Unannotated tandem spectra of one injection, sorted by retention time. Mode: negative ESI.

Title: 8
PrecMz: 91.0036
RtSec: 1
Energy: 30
masses: [44.9981]
heights: [100]

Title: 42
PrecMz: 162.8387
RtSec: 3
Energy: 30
masses: [162.8388,91.0553,59.0137,40.0005,74.9541,59.9460]
heights: [100,3,2,1,1,1]

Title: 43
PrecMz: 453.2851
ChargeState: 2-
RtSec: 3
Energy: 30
masses: [407.2789,217.8604,263.8655,235.8727,425.2864]
heights: [100,10,8,3,2]

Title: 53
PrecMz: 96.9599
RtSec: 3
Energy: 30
masses: [96.9601,78.9588]
heights: [100,16]

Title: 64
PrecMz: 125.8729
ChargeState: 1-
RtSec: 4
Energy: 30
masses: [125.8730,41.9984,41.0143,64.9547]
heights: [100,5,5,4]

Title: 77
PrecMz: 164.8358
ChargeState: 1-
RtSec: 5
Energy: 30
masses: [164.8359,147.0448,136.9328,141.1158,51.0743]
heights: [100,16,4,4,3]

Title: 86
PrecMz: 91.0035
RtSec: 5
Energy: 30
masses: [44.9981]
heights: [100]

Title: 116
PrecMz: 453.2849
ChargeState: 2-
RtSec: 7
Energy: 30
masses: [407.2789,263.8654,217.8602,235.8706,408.2823,425.2895]
heights: [100,6,6,4,3,2]

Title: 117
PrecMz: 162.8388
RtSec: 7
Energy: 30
masses: [162.8388,91.0551,59.0138,119.0508,114.0699,85.9571]
heights: [100,3,3,1,1,1]

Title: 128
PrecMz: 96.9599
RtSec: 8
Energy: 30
masses: [96.9601,78.9590]
heights: [100,16]

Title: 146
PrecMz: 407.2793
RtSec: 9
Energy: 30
masses: [407.2790,146.9383,232.8423]
heights: [100,1,1]

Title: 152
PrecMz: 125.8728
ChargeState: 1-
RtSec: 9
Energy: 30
masses: [125.8730,41.9986]
heights: [100,13]

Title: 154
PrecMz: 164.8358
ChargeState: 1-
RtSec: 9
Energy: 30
masses: [164.8358,147.0449,121.0655,136.0401,44.9980,61.8949,155.1245,56.9188]
heights: [100,15,4,3,3,3,3,3]

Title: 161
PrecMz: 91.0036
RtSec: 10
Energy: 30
masses: [44.9981]
heights: [100]

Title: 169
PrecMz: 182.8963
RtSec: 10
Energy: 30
masses: [138.9066,94.9169,103.0350,71.7319,65.6834]
heights: [100,69,8,8,7]

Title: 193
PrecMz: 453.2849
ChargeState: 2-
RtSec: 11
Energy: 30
masses: [407.2791,217.8603,263.8669,408.2829,425.2920]
heights: [100,8,6,3,2]

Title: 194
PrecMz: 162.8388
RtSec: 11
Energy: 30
masses: [162.8389,59.0138,119.0503,74.0327,127.8699,57.9363]
heights: [100,2,2,1,1,1]

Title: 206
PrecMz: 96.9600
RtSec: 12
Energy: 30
masses: [96.9601,78.9589,69.0346]
heights: [100,16,1]

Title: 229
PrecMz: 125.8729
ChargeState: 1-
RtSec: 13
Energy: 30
masses: [125.8730,41.9986,55.0303]
heights: [100,12,5]

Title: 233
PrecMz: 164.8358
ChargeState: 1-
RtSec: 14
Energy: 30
masses: [164.8359,147.0452,88.8794]
heights: [100,13,3]

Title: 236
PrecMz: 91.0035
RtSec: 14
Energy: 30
masses: [44.9981]
heights: [100]

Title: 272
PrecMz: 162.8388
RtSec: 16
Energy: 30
masses: [162.8388,91.0552,59.0138,119.0504,53.0005,45.9501,95.0551,160.1916]
heights: [100,3,2,2,1,1,1,1]

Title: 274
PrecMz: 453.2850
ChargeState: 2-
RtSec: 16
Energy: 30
masses: [407.2791,217.8606,263.8668,408.2804]
heights: [100,6,6,4]

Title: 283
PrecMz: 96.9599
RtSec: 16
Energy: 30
masses: [96.9601,78.9589]
heights: [100,17]

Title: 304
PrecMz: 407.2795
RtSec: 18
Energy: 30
masses: [407.2794,156.1080,266.5459,209.2707,124.9914,163.2950,57.5866,64.3904,69.3273,67.6890]
heights: [100,1,1,1,1,1,1,1,1,1]

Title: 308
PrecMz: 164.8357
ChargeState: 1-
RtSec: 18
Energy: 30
masses: [164.8359,147.0446,44.9982]
heights: [100,14,4]

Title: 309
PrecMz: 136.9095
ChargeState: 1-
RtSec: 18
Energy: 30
masses: [92.9199,93.0344,136.9093]
heights: [100,22,4]

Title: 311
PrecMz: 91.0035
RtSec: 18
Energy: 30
masses: [44.9981]
heights: [100]

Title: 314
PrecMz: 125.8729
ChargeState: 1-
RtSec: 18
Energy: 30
masses: [125.8730,41.9985,41.0145,105.0557]
heights: [100,13,8,5]

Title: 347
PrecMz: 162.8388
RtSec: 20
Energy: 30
masses: [162.8388,91.0551,119.0506,59.0139,73.0295,127.8704,44.9981,70.8773,128.9193]
heights: [100,3,2,2,1,1,1,1,1]

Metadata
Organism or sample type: Mus musculus
Instrument: Thermo Orbitrap Exploris 120
Strain: C57BL/6J
Time: 8 weeks
Material: ileal contents
Dose: 0 mg/kg
Treatment: saline control (gavage)
Extract: 80% methanol-water
Data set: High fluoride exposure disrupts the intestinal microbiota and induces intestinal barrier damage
